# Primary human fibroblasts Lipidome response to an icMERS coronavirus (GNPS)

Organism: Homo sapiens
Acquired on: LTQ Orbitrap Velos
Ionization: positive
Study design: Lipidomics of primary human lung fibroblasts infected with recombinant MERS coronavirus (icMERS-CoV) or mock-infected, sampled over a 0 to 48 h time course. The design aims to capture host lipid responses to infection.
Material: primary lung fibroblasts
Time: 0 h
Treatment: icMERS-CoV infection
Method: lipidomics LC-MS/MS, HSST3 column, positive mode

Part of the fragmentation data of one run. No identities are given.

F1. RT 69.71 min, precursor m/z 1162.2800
580.887 : 52 | 581.806 : 100 | 582.740 : 47

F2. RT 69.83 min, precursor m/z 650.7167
295.281 : 5 | 323.357 : 5 | 370.412 : 6 | 632.626 : 11 | 633.760 : 100

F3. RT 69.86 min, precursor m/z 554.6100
282.316 : 3 | 283.319 : 3 | 296.331 : 61 | 297.334 : 82 | 298.338 : 12 | 300.326 : 7 | 301.329 : 9 | 535.600 : 32 | 536.604 : 12 | 554.614 : 100

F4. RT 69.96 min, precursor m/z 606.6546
533.775 : 9 | 588.840 : 100 | 589.865 : 11

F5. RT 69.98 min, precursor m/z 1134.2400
296.331 : 5 | 297.334 : 4 | 552.606 : 54 | 553.609 : 96 | 554.613 : 47 | 580.638 : 46 | 581.641 : 100 | 582.644 : 50

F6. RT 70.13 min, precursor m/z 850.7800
521.604 : 5 | 522.575 : 8 | 523.583 : 6 | 549.643 : 31 | 550.661 : 93 | 551.633 : 100 | 552.627 : 14 | 553.641 : 14 | 575.680 : 17 | 576.665 : 62 | 577.664 : 94 | 578.632 : 76 | 579.612 : 92 | 603.606 : 4 | 604.662 : 20 | 605.650 : 26 | 832.890 : 5 | 833.899 : 52

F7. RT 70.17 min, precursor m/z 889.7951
313.333 : 12 | 551.566 : 17 | 559.542 : 6 | 565.684 : 6 | 566.738 : 14 | 569.659 : 7 | 574.716 : 8 | 577.605 : 11 | 589.764 : 6 | 590.652 : 11 | 591.729 : 8 | 592.701 : 8 | 601.711 : 6 | 603.759 : 7 | 604.685 : 7 | 605.686 : 6 | 615.717 : 11 | 616.685 : 10 | 829.889 : 30 | 830.829 : 10 | 831.840 : 12 | 854.261 : 11 | 854.988 : 18 | 857.983 : 7 | 871.175 : 26 | 872.000 : 77 | 872.948 : 100 | 873.809 : 7

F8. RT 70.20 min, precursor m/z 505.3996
181.124 : 3 | 221.118 : 4 | 225.194 : 4 | 253.096 : 8 | 271.123 : 3 | 281.142 : 5 | 282.129 : 4 | 283.205 : 9 | 351.388 : 7 | 417.217 : 5 | 428.363 : 5 | 429.520 : 5 | 431.341 : 5 | 433.419 : 3 | 445.376 : 14 | 446.664 : 4 | 447.389 : 7 | 469.547 : 4 | 470.315 : 5 | 473.467 : 4 | 487.524 : 100 | 488.466 : 20 | 496.916 : 7

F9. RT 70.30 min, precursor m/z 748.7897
184.073 : 100 | 185.076 : 3 | 674.757 : 3

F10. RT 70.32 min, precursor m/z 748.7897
184.062 : 6 | 364.296 : 5 | 607.674 : 3 | 674.888 : 6 | 695.881 : 10 | 713.099 : 7 | 713.883 : 100 | 730.896 : 23 | 731.876 : 35

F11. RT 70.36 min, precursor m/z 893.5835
340.003 : 11 | 519.623 : 100 | 622.673 : 3 | 808.628 : 3 | 833.867 : 4 | 834.896 : 3 | 858.066 : 3 | 875.088 : 15 | 876.066 : 20 | 876.839 : 10

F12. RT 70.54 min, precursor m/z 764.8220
283.214 : 3 | 570.850 : 5 | 579.693 : 7 | 623.636 : 14 | 688.897 : 4 | 689.842 : 7 | 704.627 : 7 | 711.932 : 13 | 729.022 : 6 | 729.940 : 47 | 745.961 : 4 | 746.980 : 68 | 747.924 : 100
